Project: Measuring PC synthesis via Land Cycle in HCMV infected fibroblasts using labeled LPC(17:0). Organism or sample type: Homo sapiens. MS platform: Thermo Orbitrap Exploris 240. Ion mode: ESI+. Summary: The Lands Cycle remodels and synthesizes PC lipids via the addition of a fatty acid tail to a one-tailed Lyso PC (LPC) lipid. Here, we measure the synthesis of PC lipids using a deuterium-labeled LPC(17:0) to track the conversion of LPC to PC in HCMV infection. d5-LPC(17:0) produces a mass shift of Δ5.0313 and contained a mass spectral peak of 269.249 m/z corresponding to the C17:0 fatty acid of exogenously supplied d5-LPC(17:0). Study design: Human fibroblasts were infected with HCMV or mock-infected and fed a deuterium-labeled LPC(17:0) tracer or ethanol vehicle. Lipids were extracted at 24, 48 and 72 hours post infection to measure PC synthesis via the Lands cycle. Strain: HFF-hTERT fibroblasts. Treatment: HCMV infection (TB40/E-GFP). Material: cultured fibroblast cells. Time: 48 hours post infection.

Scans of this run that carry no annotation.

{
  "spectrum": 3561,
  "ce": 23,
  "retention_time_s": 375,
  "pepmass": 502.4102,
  "MZ": [149.044,167.056,168.866,281.050,299.063,300.064,359.027,415.038,416.036,489.416],
  "int": [25,55,20,28,100,29,22,69,31,55]
}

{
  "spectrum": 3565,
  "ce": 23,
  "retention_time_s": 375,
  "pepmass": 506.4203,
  "MZ": [53.925,192.063,236.134,446.519,448.750],
  "int": [100,89,83,97,86]
}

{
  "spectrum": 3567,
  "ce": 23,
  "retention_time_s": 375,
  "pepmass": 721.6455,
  "MZ": [318.349,375.382,380.317,417.719,523.029,540.511,544.673,721.645],
  "int": [1,1,2,1,1,1,2,100]
}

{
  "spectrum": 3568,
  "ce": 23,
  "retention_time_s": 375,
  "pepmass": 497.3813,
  "MZ": [59.994,85.017,380.432,497.382],
  "int": [11,9,10,100]
}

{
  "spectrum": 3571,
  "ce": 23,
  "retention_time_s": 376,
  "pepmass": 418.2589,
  "MZ": [56.060,60.955,73.932,99.851,177.041,180.180,202.862],
  "int": [100,70,79,73,71,76,74]
}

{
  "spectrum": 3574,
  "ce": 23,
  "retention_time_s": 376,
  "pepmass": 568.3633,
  "MZ": [129.975,192.979,209.886,262.189,280.769,378.109,410.399,512.068,549.194,552.730],
  "int": [82,71,79,70,73,81,73,100,78,82]
}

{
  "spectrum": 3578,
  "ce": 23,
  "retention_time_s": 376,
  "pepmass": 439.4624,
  "MZ": [132.893,207.792,248.869,327.382,403.103],
  "int": [82,89,86,82,100]
}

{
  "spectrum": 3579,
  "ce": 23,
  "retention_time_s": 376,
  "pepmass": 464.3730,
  "MZ": [57.921,63.902,168.213,210.023,299.718],
  "int": [85,77,83,81,100]
}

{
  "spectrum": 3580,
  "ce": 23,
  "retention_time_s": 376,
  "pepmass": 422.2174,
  "MZ": [81.054,169.219,185.184,309.260,319.988,419.760],
  "int": [100,92,99,96,95,98]
}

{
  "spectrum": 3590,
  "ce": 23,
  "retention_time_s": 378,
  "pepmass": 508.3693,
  "MZ": [139.099,166.791,170.882,222.760,277.131,508.368],
  "int": [3,3,4,3,3,100]
}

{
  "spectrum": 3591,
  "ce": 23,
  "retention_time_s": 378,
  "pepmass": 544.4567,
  "MZ": [60.033,80.901,91.941,99.967,172.072,447.345],
  "int": [93,96,100,94,98,98]
}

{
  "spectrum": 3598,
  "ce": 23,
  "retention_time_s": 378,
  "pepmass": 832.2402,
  "MZ": [153.021,202.089,221.084,239.095,281.051,299.061,355.070,415.036,429.090,489.051],
  "int": [8,12,24,9,15,33,100,15,16,8]
}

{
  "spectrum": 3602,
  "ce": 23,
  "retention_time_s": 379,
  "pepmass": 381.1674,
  "MZ": [82.984,109.879,128.937,381.167],
  "int": [2,2,2,100]
}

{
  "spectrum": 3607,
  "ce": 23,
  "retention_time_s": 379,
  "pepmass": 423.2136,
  "MZ": [60.989,110.129,163.815,168.881,201.890,423.214],
  "int": [2,2,2,2,2,100]
}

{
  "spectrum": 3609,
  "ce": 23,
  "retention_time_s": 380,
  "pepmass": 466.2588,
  "MZ": [54.411,62.596,66.856,67.156,70.446,133.474,157.280],
  "int": [74,83,85,86,100,92,81]
}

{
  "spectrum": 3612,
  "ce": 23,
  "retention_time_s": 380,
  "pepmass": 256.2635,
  "MZ": [256.263],
  "int": [100]
}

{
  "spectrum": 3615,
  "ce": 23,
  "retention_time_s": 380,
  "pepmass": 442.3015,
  "MZ": [84.874,97.948,106.001,202.888,214.780,226.769,331.148,410.042,424.178,442.300],
  "int": [3,3,3,3,3,3,3,4,3,100]
}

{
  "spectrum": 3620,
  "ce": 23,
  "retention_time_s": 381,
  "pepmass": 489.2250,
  "MZ": [88.978,114.874,126.988,183.906,191.883,377.188,400.987,433.250,469.160,489.225],
  "int": [2,2,2,2,2,6,3,11,2,100]
}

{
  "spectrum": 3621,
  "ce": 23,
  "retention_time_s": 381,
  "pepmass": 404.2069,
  "MZ": [167.074,202.066,211.850,233.235,339.138,388.006],
  "int": [72,100,57,56,50,50]
}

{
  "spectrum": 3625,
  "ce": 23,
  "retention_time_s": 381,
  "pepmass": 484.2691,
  "MZ": [92.898,197.769,272.841,399.178,440.921,467.356,484.275],
  "int": [10,12,11,12,11,12,100]
}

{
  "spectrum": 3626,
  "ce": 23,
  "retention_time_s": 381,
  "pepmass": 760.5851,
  "MZ": [184.073,281.052,299.062,300.063,301.059,417.035,429.089,431.088,505.107,760.586],
  "int": [100,12,28,11,17,11,8,13,15,26]
}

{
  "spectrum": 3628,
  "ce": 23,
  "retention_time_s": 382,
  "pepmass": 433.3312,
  "MZ": [146.130,151.099,174.216,202.066,306.321,377.188,393.974,419.473],
  "int": [51,61,53,86,57,100,60,55]
}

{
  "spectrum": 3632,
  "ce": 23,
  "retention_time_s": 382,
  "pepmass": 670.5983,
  "MZ": [126.851,153.063,310.002,373.384,533.592],
  "int": [81,88,96,100,85]
}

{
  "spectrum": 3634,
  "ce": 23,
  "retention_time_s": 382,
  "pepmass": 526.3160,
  "MZ": [55.897,73.931,160.980,266.841,283.928,331.906,393.811],
  "int": [87,87,79,100,82,80,87]
}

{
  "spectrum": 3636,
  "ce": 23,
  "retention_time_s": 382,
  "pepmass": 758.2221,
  "MZ": [221.085,239.095,281.051,299.062,341.018,355.070,359.028,415.036,429.088,503.107],
  "int": [12,16,18,100,12,38,39,45,54,54]
}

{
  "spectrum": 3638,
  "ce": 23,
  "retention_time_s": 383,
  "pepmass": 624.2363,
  "MZ": [88.978,221.084,252.777,369.122,428.034,496.668],
  "int": [88,84,73,100,76,100]
}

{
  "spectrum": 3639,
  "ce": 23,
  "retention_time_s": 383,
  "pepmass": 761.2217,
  "MZ": [184.073,185.077,281.051,299.062,300.062,430.090,431.090,432.088,504.109,506.103],
  "int": [100,3,5,7,6,5,4,4,4,4]
}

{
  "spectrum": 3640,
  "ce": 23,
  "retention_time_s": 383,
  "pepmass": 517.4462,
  "MZ": [57.924,60.015,248.784,324.313,446.989,475.401,478.172],
  "int": [69,72,66,55,70,100,85]
}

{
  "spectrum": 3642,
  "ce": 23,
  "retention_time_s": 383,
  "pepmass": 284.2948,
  "MZ": [284.295],
  "int": [100]
}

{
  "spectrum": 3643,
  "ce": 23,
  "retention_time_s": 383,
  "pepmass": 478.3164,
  "MZ": [75.036,164.838,171.951,379.303,403.343,404.651,470.530],
  "int": [87,98,100,88,94,86,96]
}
